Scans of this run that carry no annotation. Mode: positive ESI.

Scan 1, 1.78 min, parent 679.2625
(254.078, 49)
(283.990, 47)
(337.102, 786)
(338.109, 49)
(365.135, 999)
(366.141, 228)
(368.136, 45)
(369.992, 47)
(387.034, 41)
(398.043, 39)
(443.089, 45)
(460.895, 45)
(473.205, 41)
(477.036, 39)
(547.619, 39)
(552.889, 45)
(649.786, 41)
(657.976, 39)
(667.275, 50)
(675.771, 45)
(675.967, 52)
(676.991, 39)

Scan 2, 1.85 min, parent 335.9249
(103.035, 533)
(105.030, 866)
(110.069, 955)
(129.102, 843)
(142.093, 533)
(159.109, 577)
(171.091, 577)
(181.081, 666)
(241.118, 644)
(242.141, 533)
(251.095, 533)
(253.086, 644)
(270.142, 755)
(271.149, 755)
(272.158, 555)
(280.118, 599)
(281.909, 555)
(288.973, 533)
(326.914, 555)
(331.929, 999)
(334.227, 555)
(335.930, 799)

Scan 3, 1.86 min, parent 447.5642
(102.053, 687)
(110.076, 458)
(134.044, 541)
(165.090, 458)
(205.087, 520)
(223.105, 458)
(227.096, 458)
(235.093, 666)
(243.017, 500)
(243.101, 479)
(245.108, 479)
(310.136, 479)
(311.141, 500)
(321.141, 479)
(348.114, 479)
(351.088, 500)
(352.158, 999)
(365.197, 479)
(422.170, 520)
(442.221, 520)
(445.215, 541)
(445.679, 624)

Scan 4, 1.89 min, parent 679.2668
(139.039, 20)
(197.045, 20)
(227.069, 23)
(231.138, 22)
(241.081, 20)
(262.114, 20)
(289.044, 22)
(335.125, 27)
(337.103, 500)
(338.107, 121)
(365.135, 999)
(365.448, 22)
(366.137, 309)
(367.140, 24)
(369.198, 24)
(381.286, 20)
(456.098, 23)
(609.315, 25)
(609.904, 24)
(621.269, 20)
(633.505, 21)
(675.984, 23)

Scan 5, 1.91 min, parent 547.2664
(113.070, 109)
(127.035, 88)
(129.097, 126)
(183.112, 76)
(211.106, 106)
(251.101, 123)
(252.035, 73)
(253.043, 73)
(257.165, 76)
(277.146, 71)
(319.029, 79)
(337.104, 402)
(338.106, 126)
(365.135, 197)
(413.263, 71)
(527.489, 73)
(533.746, 76)
(538.494, 109)
(541.745, 85)
(544.232, 94)
(545.272, 115)
(547.269, 999)

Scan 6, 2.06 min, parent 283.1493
(105.030, 75)
(111.082, 82)
(123.115, 72)
(135.038, 85)
(135.120, 85)
(143.114, 72)
(147.046, 72)
(147.080, 82)
(156.040, 89)
(169.045, 89)
(171.094, 85)
(212.066, 99)
(225.099, 75)
(233.240, 85)
(243.076, 95)
(248.049, 82)
(253.016, 82)
(259.049, 126)
(264.143, 78)
(280.110, 75)
(281.137, 78)
(283.150, 999)

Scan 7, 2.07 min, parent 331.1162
(105.031, 291)
(121.102, 93)
(123.043, 105)
(137.054, 89)
(142.091, 89)
(149.058, 999)
(150.061, 97)
(161.034, 120)
(167.068, 89)
(169.081, 101)
(171.090, 136)
(178.082, 140)
(181.068, 105)
(187.145, 155)
(202.075, 124)
(211.069, 140)
(225.091, 89)
(233.167, 93)
(267.072, 101)
(293.132, 101)
(295.102, 167)
(313.107, 218)

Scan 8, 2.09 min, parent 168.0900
(109.027, 57)
(109.060, 38)
(111.006, 93)
(112.010, 38)
(112.044, 82)
(112.870, 31)
(117.090, 182)
(121.051, 34)
(125.060, 50)
(126.029, 98)
(131.106, 243)
(137.034, 32)
(139.074, 82)
(141.052, 91)
(142.091, 42)
(147.035, 48)
(149.116, 843)
(150.116, 98)
(151.037, 45)
(151.072, 69)
(166.078, 32)
(168.089, 999)

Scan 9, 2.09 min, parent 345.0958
(95.053, 74)
(105.033, 560)
(106.036, 94)
(121.102, 67)
(123.040, 101)
(137.058, 101)
(147.046, 126)
(153.056, 116)
(163.074, 999)
(164.077, 136)
(165.047, 81)
(166.059, 64)
(176.086, 76)
(177.060, 111)
(193.048, 299)
(194.063, 69)
(251.098, 74)
(258.042, 79)
(317.099, 74)
(327.082, 79)
(343.117, 131)
(345.093, 96)

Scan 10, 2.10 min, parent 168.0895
(93.098, 46)
(103.040, 46)
(111.006, 73)
(112.044, 69)
(117.090, 134)
(120.078, 41)
(121.107, 44)
(123.043, 62)
(124.016, 46)
(125.057, 64)
(131.105, 142)
(132.067, 39)
(139.069, 39)
(142.053, 42)
(148.073, 75)
(149.116, 999)
(150.117, 93)
(151.077, 49)
(154.986, 42)
(165.986, 39)
(166.137, 39)
(168.089, 993)

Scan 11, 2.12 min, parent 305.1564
(94.040, 64)
(107.053, 18)
(122.035, 151)
(123.037, 38)
(124.050, 18)
(137.058, 842)
(138.063, 160)
(139.063, 19)
(152.060, 24)
(164.071, 19)
(171.094, 21)
(177.090, 29)
(181.063, 42)
(197.058, 24)
(198.065, 23)
(209.069, 23)
(241.083, 53)
(258.087, 28)
(273.114, 31)
(274.115, 36)
(285.117, 31)
(305.156, 999)

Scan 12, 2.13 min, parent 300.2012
(94.041, 90)
(105.038, 55)
(107.054, 36)
(113.056, 29)
(118.091, 34)
(122.034, 238)
(123.042, 30)
(137.059, 999)
(153.068, 33)
(157.138, 34)
(167.071, 29)
(171.091, 31)
(177.091, 134)
(181.062, 29)
(194.084, 30)
(195.078, 37)
(224.119, 29)
(241.081, 48)
(257.243, 65)
(273.109, 102)
(283.176, 43)
(284.179, 44)

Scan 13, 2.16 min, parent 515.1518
(100.088, 80)
(134.030, 80)
(171.097, 139)
(178.052, 90)
(179.029, 84)
(193.083, 87)
(211.079, 90)
(223.061, 84)
(229.108, 80)
(243.061, 84)
(251.114, 111)
(286.138, 97)
(288.987, 84)
(313.106, 97)
(314.108, 84)
(365.132, 999)
(366.138, 202)
(369.118, 139)
(383.090, 84)
(431.118, 108)
(511.665, 84)
(515.150, 808)

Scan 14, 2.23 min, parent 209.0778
(99.045, 32)
(105.030, 72)
(109.065, 44)
(109.100, 41)
(121.063, 28)
(122.034, 31)
(145.059, 29)
(147.114, 27)
(149.059, 128)
(155.110, 34)
(163.037, 53)
(169.121, 49)
(177.059, 28)
(177.101, 29)
(178.060, 41)
(179.064, 29)
(188.066, 32)
(191.110, 42)
(191.145, 29)
(194.057, 45)
(199.065, 29)
(209.077, 999)

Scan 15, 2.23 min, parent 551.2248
(103.050, 32)
(120.063, 32)
(158.969, 34)
(193.149, 36)
(209.077, 104)
(225.072, 32)
(239.125, 46)
(291.167, 38)
(325.119, 36)
(337.100, 43)
(338.106, 48)
(365.135, 999)
(366.140, 297)
(367.142, 43)
(369.124, 42)
(382.133, 39)
(391.120, 34)
(420.142, 36)
(430.130, 36)
(440.131, 35)
(487.589, 38)
(526.986, 39)

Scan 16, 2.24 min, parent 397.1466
(106.042, 49)
(122.034, 47)
(123.043, 96)
(137.988, 47)
(167.070, 230)
(178.060, 53)
(191.074, 51)
(197.112, 49)
(199.070, 49)
(209.077, 999)
(210.079, 141)
(212.143, 47)
(259.067, 66)
(266.150, 49)
(283.119, 49)
(315.113, 49)
(331.101, 51)
(333.144, 53)
(345.137, 111)
(381.092, 51)
(395.133, 73)
(395.206, 68)

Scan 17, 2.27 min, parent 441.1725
(95.011, 32)
(110.070, 29)
(123.046, 33)
(137.060, 33)
(150.056, 32)
(151.031, 30)
(156.037, 33)
(158.033, 30)
(186.154, 29)
(203.088, 34)
(203.139, 29)
(217.092, 36)
(228.026, 42)
(237.106, 34)
(254.037, 30)
(269.080, 32)
(274.067, 37)
(295.108, 34)
(345.124, 34)
(357.093, 40)
(439.163, 30)
(441.170, 999)

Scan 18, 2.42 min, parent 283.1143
(105.031, 107)
(131.107, 116)
(155.068, 152)
(168.059, 112)
(178.992, 116)
(181.079, 112)
(192.067, 125)
(196.105, 125)
(207.065, 116)
(215.042, 139)
(231.141, 148)
(236.051, 116)
(249.105, 116)
(264.094, 125)
(265.137, 573)
(266.140, 166)
(267.117, 202)
(274.129, 116)
(279.082, 121)
(281.097, 166)
(281.131, 538)
(283.113, 999)

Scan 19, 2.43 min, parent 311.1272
(109.027, 159)
(127.073, 166)
(151.038, 315)
(189.066, 156)
(199.078, 138)
(211.074, 999)
(212.075, 128)
(225.086, 227)
(231.085, 124)
(237.089, 244)
(249.087, 152)
(251.104, 184)
(253.083, 475)
(254.092, 166)
(265.124, 142)
(269.115, 135)
(275.105, 216)
(293.114, 333)
(294.141, 145)
(298.076, 156)
(309.126, 248)
(311.131, 574)

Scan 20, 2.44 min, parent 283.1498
(97.029, 41)
(119.052, 41)
(121.111, 39)
(125.095, 50)
(135.047, 50)
(149.095, 45)
(151.036, 46)
(177.169, 41)
(183.101, 72)
(201.124, 41)
(202.055, 53)
(221.152, 43)
(248.133, 48)
(253.166, 41)
(255.846, 50)
(259.071, 45)
(263.151, 41)
(265.022, 50)
(265.139, 194)
(265.245, 53)
(281.130, 156)
(283.150, 999)

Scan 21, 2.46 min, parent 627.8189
(204.078, 71)
(220.110, 91)
(229.119, 82)
(237.124, 89)
(267.124, 78)
(283.150, 593)
(284.153, 153)
(288.127, 73)
(312.145, 66)
(343.194, 71)
(352.162, 91)
(365.135, 196)
(367.140, 75)
(368.206, 75)
(411.698, 100)
(467.184, 75)
(480.220, 71)
(501.164, 75)
(577.264, 68)
(579.302, 80)
(625.304, 87)
(627.818, 999)

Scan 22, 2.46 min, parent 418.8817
(106.026, 384)
(106.049, 794)
(110.068, 598)
(111.065, 241)
(124.040, 839)
(139.038, 250)
(250.071, 401)
(253.099, 562)
(268.081, 321)
(298.150, 241)
(352.163, 294)
(384.189, 277)
(401.214, 285)
(404.089, 312)
(404.211, 285)
(412.880, 651)
(413.212, 999)
(413.885, 392)
(416.052, 277)
(417.117, 428)
(417.192, 490)
(418.881, 410)

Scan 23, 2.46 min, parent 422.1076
(106.027, 258)
(109.029, 82)
(124.038, 776)
(127.037, 229)
(137.021, 170)
(151.039, 163)
(191.068, 91)
(197.078, 135)
(232.062, 157)
(234.067, 82)
(250.069, 877)
(251.073, 148)
(265.145, 107)
(268.079, 858)
(269.082, 126)
(293.113, 104)
(311.169, 82)
(334.092, 94)
(364.157, 82)
(404.096, 418)
(405.094, 166)
(422.107, 999)

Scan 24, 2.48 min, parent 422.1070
(120.080, 89)
(124.036, 302)
(127.070, 97)
(137.057, 317)
(147.039, 142)
(149.022, 89)
(203.077, 101)
(227.072, 179)
(250.069, 201)
(268.080, 999)
(268.125, 89)
(293.040, 89)
(340.075, 89)
(367.983, 93)
(388.114, 89)
(397.115, 97)
(397.262, 93)
(398.055, 89)
(404.095, 108)
(404.130, 138)
(419.091, 101)
(422.105, 183)

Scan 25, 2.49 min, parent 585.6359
(129.102, 37)
(159.108, 33)
(186.123, 33)
(187.109, 29)
(203.065, 35)
(217.084, 51)
(253.095, 53)
(270.146, 28)
(281.132, 28)
(291.083, 31)
(323.144, 28)
(327.158, 28)
(365.132, 42)
(383.186, 25)
(421.149, 31)
(458.216, 38)
(480.222, 25)
(539.802, 29)
(540.296, 25)
(555.329, 25)
(581.595, 25)
(585.636, 999)

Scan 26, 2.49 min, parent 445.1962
(109.062, 36)
(111.039, 39)
(117.066, 40)
(119.083, 40)
(142.081, 30)
(144.057, 29)
(144.091, 39)
(167.107, 39)
(175.072, 43)
(187.110, 60)
(189.134, 31)
(193.086, 40)
(202.061, 34)
(211.113, 42)
(217.122, 33)
(235.128, 60)
(247.132, 205)
(248.136, 44)
(265.142, 999)
(266.145, 167)
(267.146, 38)
(366.128, 30)

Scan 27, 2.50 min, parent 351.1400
(99.045, 51)
(151.092, 58)
(153.123, 48)
(193.055, 53)
(194.062, 55)
(195.093, 58)
(202.975, 53)
(207.100, 58)
(210.123, 67)
(236.118, 60)
(237.023, 60)
(252.082, 55)
(253.100, 53)
(265.048, 58)
(272.115, 60)
(290.181, 53)
(293.145, 55)
(306.164, 53)
(330.117, 60)
(332.125, 53)
(349.159, 55)
(351.141, 999)

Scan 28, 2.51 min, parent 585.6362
(110.068, 56)
(129.102, 97)
(189.089, 51)
(217.084, 56)
(221.076, 64)
(226.116, 65)
(267.160, 62)
(268.148, 65)
(282.142, 51)
(298.132, 52)
(323.145, 51)
(325.190, 57)
(333.183, 49)
(337.099, 48)
(338.104, 67)
(352.161, 59)
(396.731, 48)
(421.149, 57)
(422.157, 51)
(451.223, 67)
(583.198, 121)
(585.633, 999)

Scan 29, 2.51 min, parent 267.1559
(99.041, 88)
(102.093, 84)
(120.083, 100)
(129.070, 103)
(135.040, 84)
(138.980, 84)
(139.034, 96)
(143.093, 122)
(147.978, 88)
(163.117, 84)
(172.130, 103)
(181.077, 88)
(189.075, 84)
(192.078, 88)
(200.096, 92)
(221.114, 88)
(223.176, 84)
(239.134, 92)
(251.155, 88)
(265.104, 103)
(265.136, 165)
(267.153, 999)

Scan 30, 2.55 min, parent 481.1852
(122.033, 117)
(137.058, 999)
(138.063, 100)
(151.075, 92)
(167.072, 79)
(181.064, 65)
(193.061, 66)
(194.072, 120)
(199.073, 66)
(205.060, 66)
(214.096, 71)
(235.069, 92)
(237.090, 84)
(250.057, 65)
(281.144, 76)
(283.097, 76)
(297.110, 251)
(309.103, 87)
(315.122, 894)
(316.124, 176)
(317.129, 96)
(433.166, 91)

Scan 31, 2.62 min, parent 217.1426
(75.103, 95)
(97.101, 222)
(105.031, 329)
(105.069, 95)
(107.082, 135)
(119.054, 95)
(125.095, 214)
(133.060, 131)
(137.096, 119)
(147.058, 99)
(153.019, 107)
(165.091, 99)
(167.107, 107)
(175.080, 115)
(179.072, 107)
(183.099, 159)
(197.092, 107)
(201.109, 170)
(207.100, 115)
(209.070, 103)
(215.119, 206)
(217.141, 999)

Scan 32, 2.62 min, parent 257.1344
(111.079, 89)
(122.903, 65)
(123.078, 58)
(139.994, 55)
(143.057, 55)
(147.118, 55)
(155.033, 55)
(159.079, 80)
(160.988, 53)
(161.061, 53)
(163.070, 55)
(187.172, 63)
(188.071, 60)
(199.096, 87)
(205.096, 63)
(207.039, 68)
(221.114, 92)
(221.154, 140)
(223.092, 94)
(241.141, 58)
(251.082, 55)
(257.135, 999)

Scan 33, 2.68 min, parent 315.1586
(105.032, 235)
(105.069, 80)
(120.079, 163)
(149.058, 999)
(150.063, 103)
(153.068, 92)
(157.063, 82)
(165.071, 90)
(177.089, 263)
(181.084, 80)
(211.073, 380)
(225.092, 86)
(237.086, 145)
(241.086, 86)
(253.121, 131)
(278.130, 80)
(279.136, 754)
(280.142, 155)
(281.139, 82)
(295.133, 123)
(297.143, 121)
(313.159, 82)

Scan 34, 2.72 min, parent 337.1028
(121.034, 28)
(123.038, 29)
(124.045, 26)
(138.095, 26)
(143.100, 28)
(156.097, 29)
(183.101, 35)
(222.156, 26)
(226.046, 28)
(233.110, 29)
(242.132, 39)
(244.029, 26)
(251.029, 26)
(263.071, 31)
(265.126, 59)
(266.056, 30)
(267.088, 29)
(274.050, 40)
(318.074, 30)
(322.197, 28)
(335.174, 39)
(337.103, 999)

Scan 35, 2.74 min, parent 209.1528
(89.039, 43)
(105.030, 64)
(109.064, 52)
(119.047, 357)
(120.050, 108)
(121.028, 109)
(133.028, 45)
(134.031, 49)
(146.035, 47)
(147.043, 461)
(148.046, 77)
(149.020, 60)
(149.053, 54)
(153.085, 45)
(157.038, 123)
(163.037, 54)
(164.045, 47)
(175.038, 999)
(176.040, 165)
(177.043, 80)
(192.040, 265)
(207.064, 712)

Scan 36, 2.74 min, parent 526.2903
(138.060, 170)
(139.072, 232)
(147.041, 163)
(178.987, 157)
(204.081, 163)
(210.086, 195)
(267.116, 220)
(267.148, 258)
(268.081, 345)
(269.084, 377)
(281.134, 364)
(282.143, 251)
(291.108, 170)
(312.089, 170)
(314.094, 182)
(323.128, 157)
(337.102, 188)
(338.109, 220)
(365.138, 220)
(399.103, 157)
(412.156, 157)
(526.288, 999)

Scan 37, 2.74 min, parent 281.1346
(91.051, 51)
(115.052, 49)
(121.029, 44)
(121.113, 44)
(123.043, 70)
(131.084, 44)
(136.079, 44)
(139.006, 44)
(139.037, 76)
(141.090, 44)
(165.088, 72)
(167.108, 46)
(175.031, 51)
(193.088, 46)
(203.099, 65)
(209.073, 49)
(212.995, 55)
(221.117, 85)
(264.178, 49)
(279.123, 103)
(279.152, 91)
(281.134, 999)

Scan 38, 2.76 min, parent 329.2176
(105.032, 136)
(127.108, 67)
(137.058, 72)
(146.033, 72)
(149.058, 545)
(155.105, 101)
(165.067, 96)
(175.113, 118)
(207.059, 74)
(211.119, 69)
(251.107, 116)
(275.194, 123)
(285.110, 69)
(289.105, 67)
(293.117, 113)
(311.128, 148)
(312.124, 79)
(327.076, 118)
(327.141, 89)
(327.171, 118)
(327.212, 76)
(329.216, 999)

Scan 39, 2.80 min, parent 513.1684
(137.060, 158)
(139.036, 53)
(140.048, 93)
(153.055, 142)
(181.048, 999)
(182.052, 188)
(183.062, 51)
(199.060, 89)
(207.111, 57)
(263.090, 89)
(276.987, 51)
(279.009, 55)
(305.198, 53)
(325.090, 67)
(339.089, 57)
(341.224, 57)
(343.099, 156)
(344.107, 59)
(415.035, 67)
(433.105, 53)
(511.258, 57)
(513.161, 55)

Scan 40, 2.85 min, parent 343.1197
(105.032, 351)
(115.052, 53)
(137.057, 54)
(153.063, 52)
(163.074, 999)
(164.076, 71)
(177.091, 58)
(181.049, 223)
(182.049, 74)
(191.079, 68)
(209.092, 53)
(218.066, 73)
(219.078, 149)
(221.118, 58)
(225.106, 79)
(237.092, 71)
(279.101, 116)
(297.109, 819)
(298.113, 182)
(299.121, 53)
(325.088, 105)
(341.193, 140)

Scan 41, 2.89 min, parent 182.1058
(107.069, 124)
(108.071, 22)
(111.011, 28)
(113.026, 26)
(119.051, 12)
(126.039, 11)
(129.020, 23)
(131.037, 33)
(145.016, 29)
(147.031, 14)
(149.045, 24)
(153.057, 11)
(154.074, 61)
(157.052, 10)
(163.024, 11)
(163.132, 999)
(164.136, 103)
(167.055, 11)
(175.063, 17)
(180.156, 15)
(182.105, 688)

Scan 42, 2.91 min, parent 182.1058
(100.989, 21)
(101.093, 14)
(107.069, 124)
(108.071, 16)
(111.011, 24)
(113.027, 25)
(123.007, 12)
(129.021, 38)
(131.038, 42)
(145.016, 13)
(147.032, 30)
(149.047, 20)
(154.073, 42)
(160.093, 11)
(163.132, 999)
(164.135, 107)
(165.135, 10)
(169.094, 18)
(175.060, 21)
(182.105, 676)

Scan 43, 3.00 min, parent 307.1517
(125.058, 46)
(149.100, 54)
(152.062, 65)
(158.994, 54)
(159.077, 48)
(178.075, 78)
(181.122, 46)
(183.074, 61)
(187.148, 46)
(200.025, 52)
(202.076, 78)
(211.072, 218)
(219.082, 50)
(243.086, 48)
(263.107, 116)
(264.110, 59)
(287.129, 76)
(289.140, 59)
(291.097, 299)
(292.098, 52)
(305.128, 68)
(307.151, 999)

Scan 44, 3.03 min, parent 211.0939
(121.061, 95)
(123.043, 71)
(125.055, 87)
(125.094, 74)
(133.099, 108)
(135.113, 66)
(137.096, 69)
(149.058, 330)
(149.096, 114)
(150.062, 114)
(153.091, 132)
(159.072, 66)
(165.123, 98)
(167.068, 391)
(169.074, 77)
(173.060, 74)
(177.052, 346)
(181.081, 98)
(193.091, 98)
(198.135, 66)
(209.078, 87)
(211.092, 999)

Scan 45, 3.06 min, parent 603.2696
(109.067, 48)
(165.060, 49)
(181.050, 137)
(197.076, 59)
(209.050, 166)
(209.077, 68)
(211.167, 71)
(227.057, 208)
(228.060, 91)
(245.068, 300)
(246.075, 66)
(263.079, 272)
(264.088, 58)
(265.139, 73)
(309.089, 68)
(331.108, 53)
(355.123, 53)
(365.135, 143)
(415.162, 999)
(416.167, 236)
(417.163, 58)
(433.174, 82)

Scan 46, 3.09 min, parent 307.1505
(105.033, 24)
(105.061, 18)
(125.097, 20)
(127.042, 20)
(133.102, 18)
(135.084, 18)
(161.097, 21)
(176.049, 19)
(181.047, 22)
(188.057, 20)
(193.122, 18)
(200.998, 19)
(210.146, 18)
(214.105, 16)
(215.104, 17)
(229.069, 22)
(229.117, 17)
(233.147, 16)
(237.011, 16)
(243.129, 16)
(305.135, 27)
(307.150, 999)

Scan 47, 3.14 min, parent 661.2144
(125.059, 110)
(137.056, 121)
(149.056, 132)
(151.039, 99)
(153.052, 107)
(177.054, 196)
(178.054, 153)
(181.047, 999)
(182.052, 164)
(199.058, 94)
(269.070, 99)
(283.146, 115)
(301.104, 212)
(319.118, 210)
(325.090, 124)
(343.100, 333)
(344.110, 102)
(349.160, 94)
(351.185, 94)
(365.139, 142)
(366.142, 102)
(367.206, 99)

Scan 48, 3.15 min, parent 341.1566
(97.033, 61)
(105.032, 466)
(105.063, 52)
(106.032, 74)
(107.049, 61)
(123.088, 69)
(124.089, 65)
(163.074, 999)
(164.076, 85)
(181.048, 113)
(186.118, 52)
(187.088, 54)
(239.088, 59)
(247.094, 54)
(255.071, 56)
(289.183, 67)
(304.167, 56)
(322.218, 52)
(323.183, 69)
(326.116, 52)
(339.178, 173)
(341.155, 897)

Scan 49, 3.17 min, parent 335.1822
(110.103, 36)
(125.092, 42)
(133.063, 38)
(135.042, 38)
(149.058, 151)
(150.060, 108)
(155.092, 40)
(157.087, 40)
(172.094, 68)
(176.081, 38)
(181.043, 43)
(188.985, 42)
(209.106, 40)
(220.069, 47)
(247.129, 40)
(248.164, 40)
(249.111, 43)
(258.080, 43)
(262.066, 42)
(277.090, 50)
(333.160, 42)
(335.182, 999)

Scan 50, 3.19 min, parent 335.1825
(105.072, 198)
(106.036, 216)
(107.082, 198)
(133.090, 207)
(135.075, 324)
(149.058, 360)
(150.062, 333)
(161.099, 225)
(184.100, 198)
(200.062, 198)
(237.103, 198)
(240.097, 198)
(244.103, 225)
(251.098, 234)
(261.136, 225)
(284.113, 225)
(291.167, 252)
(292.104, 207)
(295.080, 252)
(298.174, 234)
(315.169, 324)
(335.181, 999)

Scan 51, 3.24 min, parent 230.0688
(96.935, 59)
(105.032, 465)
(106.035, 94)
(143.038, 50)
(145.085, 50)
(145.925, 53)
(149.059, 999)
(149.093, 59)
(150.062, 195)
(152.030, 50)
(160.988, 55)
(190.094, 55)
(201.090, 53)
(210.157, 57)
(211.096, 584)
(212.098, 272)
(213.102, 88)
(215.021, 68)
(219.079, 61)
(224.086, 53)
(228.166, 57)
(230.070, 452)

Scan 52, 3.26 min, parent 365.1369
(95.088, 26)
(110.977, 20)
(113.094, 22)
(149.095, 21)
(164.077, 20)
(180.106, 21)
(197.067, 21)
(199.130, 21)
(213.111, 24)
(226.109, 21)
(243.099, 32)
(259.091, 21)
(269.047, 21)
(273.182, 21)
(279.096, 22)
(282.120, 23)
(292.203, 21)
(309.166, 23)
(327.215, 21)
(330.103, 21)
(363.175, 68)
(365.134, 999)

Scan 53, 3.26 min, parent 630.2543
(106.028, 218)
(121.058, 148)
(124.038, 456)
(128.081, 119)
(137.059, 169)
(141.090, 177)
(163.075, 218)
(169.043, 132)
(181.047, 169)
(235.142, 140)
(268.081, 999)
(269.083, 423)
(286.094, 267)
(327.159, 185)
(331.146, 132)
(365.130, 201)
(366.134, 140)
(500.902, 136)
(598.234, 156)
(627.308, 132)
(628.235, 144)
(630.251, 551)

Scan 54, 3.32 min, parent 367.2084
(76.079, 24)
(141.015, 28)
(149.098, 27)
(163.072, 25)
(167.067, 33)
(195.099, 29)
(233.146, 28)
(234.128, 24)
(236.127, 28)
(251.123, 137)
(252.130, 40)
(253.090, 24)
(271.086, 25)
(291.159, 46)
(309.161, 58)
(310.172, 41)
(331.187, 37)
(349.199, 25)
(364.145, 24)
(365.133, 999)
(365.192, 95)
(367.206, 359)

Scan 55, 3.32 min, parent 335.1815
(106.036, 204)
(108.053, 127)
(121.067, 155)
(122.034, 127)
(127.070, 270)
(128.063, 138)
(132.092, 127)
(139.066, 132)
(149.058, 342)
(150.062, 182)
(151.034, 127)
(167.070, 281)
(170.034, 160)
(185.008, 144)
(221.073, 138)
(252.120, 138)
(313.101, 155)
(313.133, 144)
(316.105, 138)
(333.167, 144)
(333.199, 199)
(335.182, 999)

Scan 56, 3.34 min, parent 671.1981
(120.078, 103)
(129.070, 131)
(131.085, 186)
(143.088, 103)
(151.040, 134)
(173.132, 117)
(181.049, 999)
(195.079, 138)
(201.128, 148)
(251.069, 265)
(307.074, 145)
(311.090, 692)
(312.094, 117)
(317.190, 165)
(325.092, 107)
(329.099, 224)
(329.133, 186)
(343.097, 255)
(357.234, 114)
(365.131, 117)
(423.752, 103)
(479.274, 141)

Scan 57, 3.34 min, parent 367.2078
(105.074, 45)
(106.044, 38)
(109.064, 40)
(151.075, 61)
(185.113, 70)
(197.075, 40)
(205.132, 45)
(225.166, 43)
(246.083, 40)
(249.144, 45)
(251.124, 292)
(255.058, 38)
(279.026, 38)
(291.361, 38)
(293.143, 41)
(309.167, 94)
(347.161, 41)
(349.195, 113)
(351.125, 40)
(365.135, 999)
(365.190, 244)
(367.207, 423)

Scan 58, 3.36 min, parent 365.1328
(93.069, 17)
(163.073, 17)
(167.072, 23)
(167.099, 15)
(191.057, 21)
(193.087, 18)
(217.107, 19)
(229.108, 16)
(243.099, 23)
(251.120, 29)
(265.141, 21)
(291.158, 20)
(293.138, 17)
(308.069, 16)
(309.168, 28)
(309.203, 29)
(328.213, 17)
(345.169, 28)
(349.192, 26)
(349.220, 23)
(363.175, 19)
(365.134, 999)

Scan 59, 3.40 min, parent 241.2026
(95.086, 78)
(121.100, 85)
(122.067, 95)
(123.121, 81)
(124.081, 81)
(139.111, 88)
(145.104, 81)
(163.075, 207)
(173.131, 88)
(178.060, 85)
(181.088, 135)
(184.087, 85)
(185.103, 81)
(201.106, 95)
(205.121, 95)
(207.140, 119)
(211.110, 88)
(216.102, 95)
(225.100, 122)
(225.145, 180)
(233.107, 85)
(241.201, 999)

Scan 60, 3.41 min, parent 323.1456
(106.040, 35)
(115.073, 31)
(158.996, 35)
(169.099, 33)
(179.098, 31)
(181.091, 33)
(206.152, 37)
(208.108, 37)
(209.188, 31)
(219.067, 33)
(221.116, 33)
(229.159, 31)
(234.075, 31)
(263.119, 31)
(265.110, 34)
(271.170, 34)
(287.164, 37)
(307.139, 34)
(308.112, 34)
(321.109, 34)
(321.164, 89)
(323.145, 999)

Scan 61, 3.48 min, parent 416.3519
(98.099, 45)
(163.073, 40)
(167.073, 41)
(181.053, 44)
(207.177, 32)
(225.093, 32)
(227.062, 33)
(233.076, 40)
(247.075, 44)
(322.097, 37)
(341.241, 39)
(356.135, 33)
(362.254, 49)
(381.189, 34)
(381.217, 66)
(391.147, 36)
(396.125, 36)
(398.344, 38)
(400.227, 41)
(401.215, 64)
(414.283, 43)
(416.350, 999)

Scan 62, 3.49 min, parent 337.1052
(101.023, 32)
(105.072, 57)
(115.051, 26)
(141.049, 31)
(143.115, 27)
(197.011, 30)
(197.050, 30)
(205.090, 28)
(205.123, 34)
(207.097, 27)
(209.116, 28)
(211.150, 27)
(219.134, 31)
(231.041, 27)
(290.066, 27)
(295.099, 28)
(299.081, 39)
(302.114, 27)
(321.123, 30)
(321.173, 27)
(335.181, 182)
(337.103, 999)

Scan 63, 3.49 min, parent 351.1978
(135.079, 219)
(139.036, 657)
(153.086, 298)
(154.119, 333)
(158.117, 219)
(170.058, 491)
(171.065, 421)
(172.073, 237)
(179.136, 237)
(181.130, 648)
(192.108, 237)
(203.034, 263)
(209.077, 254)
(211.101, 219)
(249.124, 237)
(251.167, 219)
(253.100, 289)
(263.096, 237)
(275.081, 254)
(315.184, 315)
(349.160, 692)
(349.194, 999)

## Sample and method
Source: Homo sapiens
Mass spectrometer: maXis
Preparation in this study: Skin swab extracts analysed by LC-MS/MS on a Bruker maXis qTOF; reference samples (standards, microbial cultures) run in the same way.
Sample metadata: material: skin swab
Data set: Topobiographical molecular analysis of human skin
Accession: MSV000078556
